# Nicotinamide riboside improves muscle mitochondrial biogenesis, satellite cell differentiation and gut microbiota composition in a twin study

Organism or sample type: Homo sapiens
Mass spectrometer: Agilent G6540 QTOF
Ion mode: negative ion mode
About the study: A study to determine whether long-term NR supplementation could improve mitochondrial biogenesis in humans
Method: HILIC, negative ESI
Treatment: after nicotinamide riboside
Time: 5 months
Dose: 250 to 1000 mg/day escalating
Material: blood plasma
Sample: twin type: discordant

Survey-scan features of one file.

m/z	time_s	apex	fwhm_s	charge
863.002	693	8.5e2	43	-
893.010	693	8.1e2	20	-
260.997	694	1.2e3	9	-
530.994	694	1.0e3	6	-
290.999	694	9.7e2	4	-
312.993	694	8.3e2	6	-
883.008	694	8.3e2	32	-
979.008	694	8.2e2	53	-
338.995	694	1.1e3	7	-
921.012	694	1.1e3	18	-
528.997	694	1.0e3	13	-
640.999	695	1.1e3	84	-
509.001	695	1.1e3	7	-
410.991	695	1.0e3	5	-
725.003	695	9.7e2	18	-
903.005	695	7.9e2	11	-
575.000	696	1.1e3	35	-
737.001	696	9.9e2	17	-
779.005	696	9.5e2	59	-
702.996	696	8.6e2	6	-
849.004	696	8.5e2	15	-
748.995	696	7.7e2	5	-
636.997	696	1.2e3	6	-
643.003	696	9.4e2	6	-
758.998	696	9.2e2	25	-
334.988	696	8.1e2	5	-
506.996	697	1.2e3	52	-
384.995	697	1.2e3	30	-
564.994	697	1.2e3	12	-
638.997	697	1.1e3	28	-
657.002	697	1.1e3	49	-
813.006	697	9.7e2	37	-
775.006	697	9.4e2	40	-
364.996	697	9.2e2	8	-
835.004	697	9.2e2	40	-
652.996	697	8.7e2	10	-
316.990	697	1.2e3	24	-
428.997	697	1.2e3	20	-
705.002	697	1.1e3	20	-
789.004	697	9.7e2	20	-
975.002	697	8.4e2	10	-
831.009	697	8.1e2	10	-
113.989	698	1.0e3	13	-
695.006	698	9.8e2	5	-
797.005	698	9.4e2	48	-
708.999	698	8.7e2	2	-
849.004	698	8.6e2	22	-
919.005	698	8.5e2	71	-
735.007	698	8.5e2	9	-
825.002	698	8.1e2	14	-
568.999	699	1.2e3	21	-
370.996	699	1.2e3	34	-
578.997	699	1.1e3	26	-
567.004	699	1.1e3	13	-
725.007	699	1.0e3	9	-
623.006	699	9.8e2	3	-
729.001	699	9.6e2	15	-
611.005	699	9.1e2	5	-
330.987	699	8.8e2	6	-
802.997	699	7.7e2	7	-
697.003	699	1.1e3	36	-
508.992	699	1.1e3	2	-
562.995	699	1.0e3	10	-
689.004	699	1.0e3	12	-
737.008	699	9.5e2	8	-
639.003	699	9.2e2	4	-
957.010	699	8.4e2	18	-
983.018	699	8.0e2	8	-
296.998	700	1.2e3	12	-
607.003	700	1.2e3	10	-
570.996	700	1.1e3	18	-
366.993	700	1.1e3	17	-
769.005	700	8.6e2	14	-
192.990	700	8.4e2	46	-
885.012	700	7.8e2	22	-
348.994	700	1.1e3	21	-
706.995	700	9.3e2	6	-
741.008	700	9.1e2	6	-
745.000	700	8.5e2	15	-
891.004	700	8.4e2	41	-
1033.996	700	8.0e2	26	-
537.004	701	1.1e3	4	-
365.000	701	1.1e3	5	-
642.996	701	1.0e3	16	-
474.997	701	1.0e3	6	-
753.001	701	1.0e3	27	-
827.006	701	9.9e2	9	-
288.993	701	9.5e2	16	-
805.004	701	8.5e2	21	-
785.000	702	1.1e3	57	1
412.999	702	9.9e2	9	-
795.005	702	9.6e2	37	-
290.988	702	8.3e2	4	-
921.002	702	7.8e2	9	-
627.002	702	1.2e3	20	-
679.001	702	1.2e3	39	-
423.000	702	1.2e3	9	-
481.000	702	1.0e3	8	-
588.998	702	9.3e2	6	-
240.990	702	8.4e2	19	-
925.009	702	8.1e2	19	-
851.002	702	7.8e2	7	-
631.001	703	1.1e3	15	-
282.998	703	1.0e3	21	-
671.000	703	1.0e3	37	-
402.992	703	9.8e2	7	-
442.990	703	8.6e2	4	-
178.996	703	7.7e2	7	-
592.997	703	9.6e2	8	-
281.003	703	9.0e2	7	-
649.000	704	1.2e3	63	-
737.001	704	9.5e2	10	-
704.993	704	9.4e2	4	-
212.995	704	9.4e2	47	-
316.996	704	7.7e2	9	-
603.000	705	1.1e3	28	-
699.001	705	1.1e3	37	-
306.998	705	9.5e2	12	-
563.003	705	9.5e2	5	-
939.013	705	9.4e2	18	-
731.002	705	1.1e3	23	-
729.003	705	1.1e3	21	-
240.993	705	1.0e3	6	-
855.008	705	9.8e2	56	-
838.997	705	9.3e2	4	-
741.008	705	9.0e2	14	-
803.006	705	8.6e2	10	-
256.991	705	8.4e2	6	-
410.993	706	1.2e3	22	-
436.993	706	1.1e3	6	-
837.008	706	9.7e2	12	-
330.998	706	8.5e2	10	-
788.997	706	8.0e2	15	-
587.000	707	1.2e3	24	-
913.010	707	8.8e2	30	-
877.006	707	8.4e2	59	-
667.008	707	8.4e2	3	-
881.006	707	8.4e2	24	-
911.007	707	7.9e2	38	-
280.987	707	1.1e3	26	-
274.993	707	1.1e3	11	-
646.998	708	1.2e3	24	-
791.006	708	1.1e3	38	-
618.999	708	1.1e3	24	-
703.003	708	9.8e2	13	-
897.009	708	9.1e2	32	-
801.001	708	8.5e2	6	-
681.003	708	1.2e3	59	-
731.011	708	1.0e3	5	-
332.991	708	1.0e3	4	-
719.000	708	9.9e2	9	-
985.008	708	7.9e2	24	-
895.006	708	7.7e2	7	-
465.000	709	1.2e3	7	-
675.002	709	1.2e3	72	-
302.991	709	1.2e3	22	-
721.004	709	1.1e3	22	-
660.992	709	9.5e2	5	-
304.994	709	9.4e2	10	-
771.008	709	8.4e2	24	-
708.998	710	1.1e3	8	-
578.997	710	1.0e3	5	-
628.999	710	1.0e3	21	-
861.005	710	9.3e2	30	-
817.001	710	8.2e2	40	-
933.001	710	7.8e2	6	-
398.998	710	1.0e3	35	-
687.004	710	9.9e2	14	-
346.995	711	1.1e3	10	-
825.010	711	8.4e2	18	-
291.006	711	7.8e2	5	-
889.008	711	1.0e3	21	-
899.012	711	9.3e2	18	-
320.994	711	8.4e2	18	-
372.993	712	1.1e3	10	-
402.996	712	1.0e3	8	-
412.992	712	9.9e2	3	-
328.995	712	9.8e2	19	-
366.984	712	9.3e2	6	-
290.988	712	9.2e2	4	-
312.996	712	8.8e2	7	-
254.989	712	8.6e2	9	-
246.984	712	8.4e2	7	-
310.993	712	8.3e2	45	-
585.000	713	1.2e3	38	-
670.994	713	8.6e2	8	-
927.006	713	8.5e2	31	-
869.012	713	8.3e2	21	-
851.005	713	1.1e3	23	-
689.008	713	1.1e3	12	-
364.993	713	1.0e3	23	-
424.999	713	1.0e3	5	-
282.996	713	9.9e2	10	-
949.009	713	8.7e2	41	-
651.001	714	1.2e3	28	-
633.002	714	1.1e3	18	-
530.993	714	9.8e2	7	-
494.998	714	9.5e2	10	-
743.000	714	9.3e2	24	1
853.005	714	9.3e2	15	-
601.002	714	8.7e2	4	-
828.999	714	8.3e2	7	-
787.001	714	1.1e3	20	-
755.003	714	1.0e3	21	-
312.990	714	9.2e2	7	-
951.010	714	8.6e2	68	-
765.000	715	1.1e3	40	-
316.986	715	1.0e3	5	-
653.004	715	9.4e2	7	-
250.992	715	9.1e2	5	-
821.002	715	8.7e2	29	-
935.009	715	7.8e2	18	-
272.996	716	1.1e3	25	-
590.993	716	1.1e3	7	-
436.992	716	1.0e3	5	-
415.001	716	1.0e3	13	-
577.003	716	1.0e3	11	-
789.005	716	9.7e2	18	-
965.012	716	7.9e2	7	-
727.007	716	1.1e3	29	-
717.001	716	1.1e3	48	-
701.001	716	1.0e3	64	-
680.998	716	9.8e2	10	-
398.991	716	9.6e2	6	-
622.998	717	1.2e3	21	-
645.000	717	1.2e3	32	-
739.006	717	1.0e3	4	-
360.991	717	9.6e2	4	-
413.001	717	9.6e2	6	-
875.008	717	8.9e2	92	-
236.984	717	8.6e2	6	-
884.995	717	8.3e2	4	-
532.995	718	1.2e3	11	-
588.996	718	1.1e3	32	-
333.000	718	1.1e3	7	-
672.999	718	1.1e3	29	-
230.989	718	1.1e3	13	-
831.009	718	1.1e3	14	-
643.002	718	1.0e3	37	-
777.003	718	8.9e2	19	-
248.999	718	8.2e2	13	-
683.000	718	1.2e3	17	-
844.996	718	1.1e3	10	-
684.999	718	1.1e3	33	-
370.997	718	1.0e3	5	-
494.992	719	1.1e3	13	-
256.989	719	1.0e3	4	-
847.004	719	1.0e3	24	-
610.994	719	8.3e2	7	-
224.997	719	8.1e2	4	-
735.002	719	1.2e3	15	-
600.995	719	9.0e2	4	-
867.006	719	8.9e2	26	-
811.003	720	1.1e3	12	-
483.001	720	9.9e2	6	-
283.001	720	9.8e2	8	-
873.006	720	9.6e2	73	-
612.997	720	9.6e2	6	-
809.005	720	8.8e2	26	-
614.995	721	1.2e3	13	-
252.990	721	8.8e2	22	-
330.993	721	8.7e2	7	-
242.989	721	1.1e3	28	-
689.003	721	1.1e3	18	-
360.995	721	1.0e3	7	-
792.994	721	9.5e2	7	-
446.996	722	1.2e3	37	-
528.999	722	1.2e3	19	-
579.002	722	1.1e3	16	-
250.995	722	1.0e3	6	-
592.999	722	9.7e2	15	-
750.999	722	1.2e3	25	-
634.995	722	9.9e2	4	-
815.000	722	9.4e2	10	-
807.003	722	9.2e2	40	-
702.996	722	8.8e2	14	-
987.014	722	8.3e2	18	-
414.998	723	1.2e3	18	-
246.999	723	9.8e2	13	-
707.002	723	9.3e2	26	-
823.012	723	9.3e2	12	-
616.994	723	8.2e2	7	-
893.008	724	1.2e3	17	-
286.989	724	1.1e3	21	-
392.993	724	1.0e3	2	-
354.994	724	1.0e3	5	-
784.997	724	9.4e2	9	-
935.014	724	7.7e2	13	-
556.998	724	1.1e3	35	-
599.005	724	1.0e3	9	-
667.001	724	1.0e3	18	-
570.996	724	9.6e2	12	-
753.008	724	9.1e2	12	-
739.001	725	1.1e3	18	-
622.997	725	1.0e3	21	-
659.003	725	1.1e3	13	-
362.997	725	1.1e3	12	-
506.998	725	1.0e3	16	-
830.998	725	9.2e2	10	-
985.017	725	8.4e2	7	-
733.004	726	1.1e3	34	-
765.012	726	9.1e2	5	-
883.012	726	9.0e2	18	-
905.006	726	8.5e2	68	-
318.991	727	1.2e3	6	-
291.004	727	1.1e3	21	-
496.998	727	1.0e3	6	-
532.990	727	1.0e3	6	-
526.997	727	1.2e3	25	-
769.008	727	9.5e2	6	-
226.995	728	1.2e3	6	-
380.995	728	1.2e3	46	-
392.990	728	1.1e3	4	-
633.006	728	1.1e3	11	-
593.007	728	9.0e2	4	-
290.988	728	8.1e2	13	-
857.004	728	7.9e2	31	-
679.003	729	1.1e3	25	-
342.993	729	9.9e2	9	-
628.998	729	8.9e2	10	-
623.002	729	8.9e2	6	-
424.994	729	1.1e3	24	-
542.995	729	1.0e3	4	-
306.997	730	1.2e3	36	-
354.993	730	1.2e3	16	-
749.001	730	8.8e2	28	-
702.995	730	8.3e2	3	-
887.005	730	8.3e2	18	-
745.001	730	9.1e2	20	-
789.012	730	8.4e2	6	-
524.993	730	8.4e2	6	-
681.004	731	1.1e3	10	-
250.993	731	1.1e3	11	-
362.991	731	1.1e3	13	-
705.003	731	1.0e3	13	-
677.001	731	1.0e3	48	-
879.008	731	9.5e2	9	-
278.989	731	8.5e2	5	-
837.009	731	7.9e2	10	-
611.000	732	1.1e3	45	-
412.996	732	1.1e3	21	-
230.987	732	1.0e3	13	-
482.998	732	9.6e2	4	-
320.996	732	9.5e2	10	-
487.000	732	1.1e3	5	-
448.996	732	1.1e3	28	-
386.997	732	1.1e3	10	-
378.997	732	1.0e3	6	-
923.011	732	9.9e2	4	-
763.010	732	9.1e2	4	-
328.992	732	9.1e2	4	-
911.007	732	8.9e2	18	-
810.996	732	8.0e2	6	-
414.991	733	1.1e3	6	-
801.005	733	9.6e2	21	-
772.997	733	9.2e2	6	-
561.006	733	8.9e2	9	-
298.996	733	8.7e2	19	-
286.976	733	8.1e2	12	-
973.010	733	8.0e2	20	-
752.997	733	7.8e2	4	-
336.993	733	1.2e3	17	-
669.003	733	1.2e3	65	-
811.008	733	1.1e3	9	-
346.993	733	1.1e3	16	-
348.995	733	1.1e3	26	-
613.005	733	1.1e3	12	-
240.989	733	8.5e2	11	-
919.009	733	8.5e2	8	-
460.995	734	1.2e3	40	-
398.996	734	1.1e3	18	-
737.002	734	1.1e3	29	-
592.998	734	9.2e2	6	-
632.999	735	1.2e3	23	-
400.992	735	1.1e3	9	-
673.004	735	1.0e3	17	-
728.998	735	9.9e2	17	-
539.001	735	9.1e2	8	-
556.994	735	1.2e3	10	-
476.989	735	1.2e3	7	-
582.993	735	1.1e3	6	-
554.995	735	1.0e3	4	-
738.995	735	9.9e2	6	-
528.994	735	9.6e2	7	-
927.012	735	9.5e2	7	-
781.005	735	9.0e2	10	-
800.995	735	8.2e2	4	-
831.008	735	7.9e2	6	-
787.005	736	9.2e2	12	-
281.002	736	9.0e2	15	-
721.003	736	8.4e2	13	-
883.001	736	8.2e2	9	-
474.996	736	1.2e3	34	-
378.995	736	1.1e3	10	-
692.998	736	8.3e2	6	-
304.989	736	8.2e2	8	-
917.003	736	7.8e2	21	-
236.980	737	8.2e2	11	-
761.005	738	1.0e3	15	-
789.006	738	8.1e2	13	-
